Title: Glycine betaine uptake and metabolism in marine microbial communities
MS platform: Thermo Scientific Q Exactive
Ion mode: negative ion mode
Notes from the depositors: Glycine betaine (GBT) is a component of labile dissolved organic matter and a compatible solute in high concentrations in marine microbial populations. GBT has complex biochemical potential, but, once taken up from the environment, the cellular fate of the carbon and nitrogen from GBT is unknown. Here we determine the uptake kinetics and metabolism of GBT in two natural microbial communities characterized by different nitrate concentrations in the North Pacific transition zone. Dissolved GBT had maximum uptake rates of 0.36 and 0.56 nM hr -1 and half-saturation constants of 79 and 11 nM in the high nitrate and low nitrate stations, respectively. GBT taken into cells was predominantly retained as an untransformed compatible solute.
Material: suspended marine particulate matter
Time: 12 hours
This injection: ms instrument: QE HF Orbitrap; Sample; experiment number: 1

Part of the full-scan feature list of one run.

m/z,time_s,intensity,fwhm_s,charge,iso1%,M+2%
176.8428,129,5.8e5,9,-,-,-
107.0352,130,1.3e6,5,-,-,-
109.0397,130,9.3e5,4,-,-,-
159.1019,132,5.8e5,8,-,-,-
143.1069,135,5.5e6,7,1,10,-
60.8696,136,6.6e5,7,-,-,-
61.9871,137,2.5e6,45,-,-,-
60.8696,139,7.4e5,3,-,-,-
61.0010,140,1.2e6,13,-,-,-
129.0911,145,2.6e6,5,-,-,-
60.8696,145,7.4e5,11,-,-,-
106.0400,148,6.8e6,6,1,6,-
107.0352,148,1.6e6,6,-,-,-
83.0239,148,1.5e6,7,-,-,-
109.0397,148,1.3e6,6,-,-,-
132.0557,148,8.0e5,7,-,-,-
82.0399,148,7.5e5,6,-,-,-
179.0344,148,7.2e5,6,-,-,-
145.0511,148,6.1e5,6,-,-,-
115.0754,159,7.7e6,6,1,7,-
187.1335,160,6.2e5,6,-,-,-
131.0704,160,2.6e6,6,-,-,-
92.0204,160,1.2e6,4,-,-,-
91.0209,161,2.8e7,6,1,3,3
74.9896,161,2.8e6,6,-,-,-
93.0002,161,9.3e5,6,-,-,-
62.9961,162,7.6e6,128,-,-,-
173.1177,162,1.7e6,4,-,-,-
237.1244,162,1.5e6,5,-,-,-
167.0867,162,7.1e5,4,-,-,-
157.0863,162,6.6e5,4,-,-,-
209.0453,163,4.9e6,5,1,13,-
101.0597,163,2.9e6,4,-,-,-
178.0265,163,1.3e6,5,2,20,-
60.9839,163,8.1e5,10,-,-,-
357.0621,164,2.3e6,5,1,17,-
121.0285,166,1.0e6,19,-,-,-
60.9831,168,1.3e6,24,-,-,-
61.0009,173,1.4e6,6,-,-,-
60.8696,173,6.9e5,5,-,-,-
124.9904,173,7.1e5,22,-,-,-
60.9830,175,1.2e6,16,-,-,-
106.0400,176,5.9e6,4,-,-,-
107.0352,176,1.5e6,4,-,-,-
132.0557,176,1.0e6,4,-,-,-
91.0290,176,6.3e5,5,-,-,-
145.0511,176,6.2e5,4,-,-,-
337.9065,177,1.5e6,40,-,-,-
339.9045,177,6.2e5,52,-,-,-
60.8695,183,7.6e5,15,-,-,-
60.8696,184,7.2e5,10,-,-,-
61.0004,186,1.5e6,49,-,-,-
60.9831,188,1.3e6,14,-,-,-
60.9958,189,7.3e6,88,-,-,-
61.9871,189,2.3e6,63,-,-,-
106.0400,190,4.1e6,19,-,-,-
116.9274,196,1.8e6,8,-,-,-
60.9830,200,1.0e6,3,-,-,-
61.9954,201,8.5e6,4,-,-,-
116.9275,204,2.0e6,40,-,-,-
106.0400,208,4.9e6,5,-,-,-
107.0352,208,1.5e6,5,-,-,-
60.9824,208,9.1e5,9,-,-,-
91.0290,208,5.9e5,6,-,-,-
61.0004,209,1.4e6,25,-,-,-
129.0598,210,3.8e6,23,-,-,-
61.9952,212,1.0e7,155,-,-,-
60.9829,212,1.5e6,10,-,-,-
60.9879,213,7.3e6,188,-,-,-
60.9833,214,1.4e6,16,-,-,-
83.0239,214,1.3e6,15,-,-,-
166.0536,214,1.0e6,519,-,-,-
145.0510,214,6.2e5,6,-,-,-
60.8696,219,7.4e5,8,-,-,-
60.9830,221,1.5e6,8,-,-,-
106.0400,221,4.6e6,4,1,5,-
107.0352,221,1.2e6,7,-,-,-
132.0557,221,8.9e5,4,-,-,-
60.9959,225,6.2e6,23,-,-,-
61.0005,226,1.5e6,29,-,-,-
60.9828,233,1.5e6,15,-,-,-
60.9832,238,1.2e6,14,-,-,-
60.8696,240,6.9e5,14,-,-,-
60.8696,244,7.4e5,4,-,-,-
116.9275,245,1.8e6,10,-,-,-
106.0400,246,5.0e6,4,-,-,-
107.0352,246,1.3e6,4,-,-,-
109.0397,246,9.4e5,4,-,-,-
132.0558,247,6.8e5,11,-,-,-
82.0399,250,7.1e5,4,-,-,-
116.9275,251,1.6e6,5,-,-,-
60.8696,252,7.4e5,11,-,-,-
114.0193,253,2.0e6,15,-,-,-
115.0256,254,3.5e6,16,1,6,-
60.9829,255,1.4e6,5,-,-,-
114.9352,258,6.0e5,31,-,-,-
60.9919,259,6.5e8,155,-,-,-
116.9275,259,1.7e6,9,-,-,-
126.9040,262,6.8e5,11,-,-,-
107.0352,263,1.1e6,6,-,-,-
109.0397,263,8.3e5,6,-,-,-
60.9832,268,1.5e6,13,-,-,-
132.0558,269,7.1e5,13,-,-,-
146.9651,271,1.3e6,28,-,-,-
61.9871,274,2.2e7,21,-,-,-
106.0400,274,3.4e6,5,-,-,-
209.9488,274,2.4e6,10,1,14,15
60.9833,275,1.4e6,21,-,-,-
107.0352,275,1.1e6,10,-,-,-
61.0004,279,1.3e6,23,-,-,-
60.8696,279,7.2e5,11,-,-,-
60.9957,286,7.3e6,77,-,-,-
60.9830,287,1.4e6,4,-,-,-
60.8696,291,7.9e5,10,-,-,-
93.0002,292,2.3e6,6,-,-,-
61.0032,293,1.0e6,5,-,-,-
106.0400,297,4.8e6,8,1,6,-
93.0002,297,3.1e6,12,-,-,-
107.0352,297,1.4e6,8,-,-,-
132.0558,297,1.0e6,4,-,-,-
61.0011,298,1.4e6,6,-,-,-
61.0005,300,1.4e6,67,-,-,-
114.9352,303,5.9e5,11,-,-,-
109.0397,312,7.9e5,13,-,-,-
60.9831,317,1.4e6,9,-,-,-
106.0400,318,4.9e6,7,-,-,-
61.9871,318,2.2e6,23,-,-,-
71.0127,318,9.5e5,33,-,-,-
107.0352,319,1.2e6,7,-,-,-
132.0558,319,6.9e5,6,-,-,-
145.0511,319,6.2e5,4,-,-,-
61.0009,320,1.5e6,14,-,-,-
60.8696,321,7.5e5,24,-,-,-
179.0869,322,2.7e6,33,1,9,-
60.9878,323,6.4e6,11,-,-,-
60.9829,323,1.4e6,6,-,-,-
106.0400,325,3.9e6,5,-,-,-
107.0352,325,1.1e6,4,-,-,-
134.0463,325,9.2e5,24,-,-,-
60.8697,329,7.8e5,9,-,-,-
136.0403,330,4.3e6,22,1,6,-
61.0012,330,1.4e6,7,-,-,-
83.0239,333,1.3e6,5,-,-,-
107.0352,333,1.1e6,4,-,-,-
114.9352,340,6.2e5,21,-,-,-
60.0080,341,1.9e6,143,-,-,-
60.9831,345,1.5e6,16,-,-,-
60.8696,347,6.4e5,8,-,-,-
61.9871,347,2.4e6,23,-,-,-
94.9795,347,1.9e6,81,-,-,-
106.0400,350,7.1e6,6,1,4,-
83.0239,350,2.1e6,6,-,-,-
107.0352,350,1.7e6,6,-,-,-
109.0397,350,1.4e6,6,-,-,-
91.0290,350,1.0e6,4,-,-,-
132.0558,350,8.4e5,7,-,-,-
145.0511,350,8.0e5,6,-,-,-
82.0399,350,7.7e5,6,-,-,-
65.0133,350,7.6e5,8,-,-,-
116.9275,352,1.4e6,113,-,-,-
61.0003,352,1.4e6,11,-,-,-
60.9830,358,1.4e6,13,-,-,-
114.9351,358,6.0e5,6,-,-,-
60.8696,361,8.3e5,12,-,-,-
61.1145,361,8.2e5,18,-,-,-
61.0005,367,1.3e6,9,-,-,-
60.9832,370,1.2e6,9,-,-,-
255.2332,373,1.5e6,445,-,-,-
61.0013,374,1.0e6,6,-,-,-
60.8696,374,8.4e5,16,-,-,-
89.0233,375,9.0e5,39,-,-,-
60.9830,380,1.4e6,17,-,-,-
61.9952,386,1.0e7,199,-,-,-
60.9879,386,6.9e6,108,-,-,-
60.9833,389,1.4e6,9,-,-,-
106.0400,390,5.4e6,8,-,-,-
61.9871,392,2.6e6,30,-,-,-
60.8696,392,6.0e5,12,-,-,-
83.0239,393,1.2e6,9,-,-,-
61.0015,393,1.2e6,7,-,-,-
60.8696,401,7.1e5,18,-,-,-
60.9958,403,6.8e6,81,1,3,-
60.9830,406,1.1e6,6,-,-,-
61.0005,407,1.3e6,42,-,-,-
61.9871,409,2.3e6,20,-,-,-
106.0400,411,5.4e6,13,1,5,-
107.0352,411,1.5e6,13,-,-,-
132.0558,411,1.0e6,9,-,-,-
91.0290,411,7.7e5,15,-,-,-
145.0511,411,6.3e5,11,-,-,-
83.0239,412,1.3e6,22,-,-,-
109.0397,412,1.1e6,10,-,-,-
60.9830,413,1.4e6,14,-,-,-
94.9795,415,1.2e6,34,-,-,-
61.9871,419,2.2e6,23,-,-,-
61.0008,420,1.3e6,9,-,-,-
60.8696,420,7.3e5,8,-,-,-
94.9795,422,1.4e6,13,-,-,-
126.9971,425,6.6e5,7,-,-,-
60.9832,426,1.2e6,10,-,-,-
